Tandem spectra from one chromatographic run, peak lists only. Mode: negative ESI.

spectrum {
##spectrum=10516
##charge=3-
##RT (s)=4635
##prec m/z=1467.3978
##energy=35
|| M/Z || norm. int. ||
|| 1438.249 || 100 ||
|| 1447.007 || 36 ||
|| 1442.914 || 29 ||
|| 1432.291 || 17 ||
|| 1295.488 || 14 ||
|| 1428.361 || 13 ||
|| 1965.472 || 10 ||
|| 1452.798 || 8 ||
|| 1944.008 || 8 ||
|| 1436.970 || 7 ||
}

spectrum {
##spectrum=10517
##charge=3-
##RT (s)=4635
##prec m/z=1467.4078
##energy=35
|| M/Z || norm. int. ||
|| 1438.476 || 100 ||
|| 1447.164 || 30 ||
|| 1443.122 || 25 ||
|| 1295.710 || 18 ||
|| 1428.473 || 13 ||
|| 1944.062 || 11 ||
|| 1452.878 || 11 ||
|| 1432.818 || 10 ||
|| 1965.571 || 9 ||
|| 1310.263 || 7 ||
}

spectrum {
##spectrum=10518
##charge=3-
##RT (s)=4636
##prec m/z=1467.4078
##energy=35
|| M/Z || norm. int. ||
|| 1438.097 || 100 ||
|| 1446.851 || 32 ||
|| 1442.756 || 20 ||
|| 1428.187 || 18 ||
|| 1432.218 || 12 ||
|| 1965.528 || 10 ||
|| 1295.376 || 9 ||
|| 1943.390 || 8 ||
|| 1309.942 || 6 ||
|| 1436.802 || 6 ||
}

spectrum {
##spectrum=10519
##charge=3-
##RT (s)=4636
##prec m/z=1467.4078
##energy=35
|| M/Z || norm. int. ||
|| 1438.715 || 100 ||
|| 1447.416 || 25 ||
|| 1443.405 || 23 ||
|| 1296.030 || 14 ||
|| 1944.477 || 12 ||
|| 1453.403 || 11 ||
|| 1433.219 || 9 ||
|| 1432.457 || 9 ||
|| 1310.367 || 8 ||
|| 1966.018 || 8 ||
}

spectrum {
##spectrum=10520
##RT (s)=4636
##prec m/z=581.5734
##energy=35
|| M/Z || norm. int. ||
|| 281.055 || 100 ||
|| 545.066 || 68 ||
|| 331.128 || 64 ||
|| 563.496 || 62 ||
|| 534.993 || 57 ||
|| 399.145 || 51 ||
|| 381.001 || 50 ||
|| 318.977 || 48 ||
|| 431.087 || 43 ||
|| 507.142 || 37 ||
}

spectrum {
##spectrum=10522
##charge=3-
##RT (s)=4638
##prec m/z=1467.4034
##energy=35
|| M/Z || norm. int. ||
|| 1438.220 || 100 ||
|| 1447.001 || 32 ||
|| 1442.828 || 26 ||
|| 1432.363 || 17 ||
|| 1295.508 || 14 ||
|| 1965.659 || 11 ||
|| 1428.367 || 8 ||
|| 1943.994 || 7 ||
|| 1452.760 || 6 ||
|| 1436.793 || 6 ||
}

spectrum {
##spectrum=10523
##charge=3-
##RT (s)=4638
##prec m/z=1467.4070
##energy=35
|| M/Z || norm. int. ||
|| 1438.376 || 100 ||
|| 1443.109 || 23 ||
|| 1446.910 || 22 ||
|| 1432.407 || 14 ||
|| 1452.861 || 11 ||
|| 1428.326 || 10 ||
|| 1295.461 || 10 ||
|| 1447.603 || 9 ||
|| 1943.647 || 9 ||
|| 1310.427 || 8 ||
}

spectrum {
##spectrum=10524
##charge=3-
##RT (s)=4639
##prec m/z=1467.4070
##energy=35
|| M/Z || norm. int. ||
|| 1438.648 || 100 ||
|| 1447.469 || 27 ||
|| 1443.304 || 20 ||
|| 1432.948 || 14 ||
|| 1428.592 || 12 ||
|| 1296.192 || 12 ||
|| 1453.223 || 11 ||
|| 1966.414 || 11 ||
|| 1446.865 || 9 ||
|| 1310.548 || 8 ||
}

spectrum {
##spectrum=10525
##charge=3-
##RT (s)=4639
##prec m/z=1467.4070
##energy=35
|| M/Z || norm. int. ||
|| 1438.049 || 100 ||
|| 1442.823 || 28 ||
|| 1446.860 || 26 ||
|| 1432.229 || 17 ||
|| 1943.500 || 15 ||
|| 1295.283 || 13 ||
|| 1965.504 || 10 ||
|| 1436.802 || 8 ||
|| 1428.078 || 8 ||
|| 1309.933 || 7 ||
}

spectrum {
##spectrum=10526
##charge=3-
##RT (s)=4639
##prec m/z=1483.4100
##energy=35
|| M/Z || norm. int. ||
|| 1453.325 || 100 ||
|| 1406.480 || 37 ||
|| 554.379 || 23 ||
|| 1374.302 || 17 ||
}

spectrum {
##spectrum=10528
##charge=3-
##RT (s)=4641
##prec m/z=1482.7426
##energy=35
|| M/Z || norm. int. ||
|| 702.992 || 100 ||
|| 1310.765 || 95 ||
|| 1915.826 || 87 ||
|| 1452.089 || 60 ||
|| 1464.953 || 57 ||
|| 1462.505 || 46 ||
|| 564.313 || 23 ||
}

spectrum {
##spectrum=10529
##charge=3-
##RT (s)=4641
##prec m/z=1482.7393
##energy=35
|| M/Z || norm. int. ||
|| 1041.676 || 100 ||
|| 1447.533 || 51 ||
|| 1463.782 || 39 ||
|| 1462.621 || 33 ||
|| 1448.817 || 31 ||
|| 1461.857 || 30 ||
|| 1456.686 || 29 ||
|| 1159.544 || 27 ||
|| 1965.903 || 21 ||
|| 1399.813 || 7 ||
}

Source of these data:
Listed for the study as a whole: Petroselinum crispum, blank sample
Mass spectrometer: LTQ-FT (Thermo Fisher Scientific)
Sample: tissue: shoot; cultivar: Paramount; treatment: greenhouse grown; organism: Petroselinum crispum
Dataset: LC-MS analysis of parsley
Accession: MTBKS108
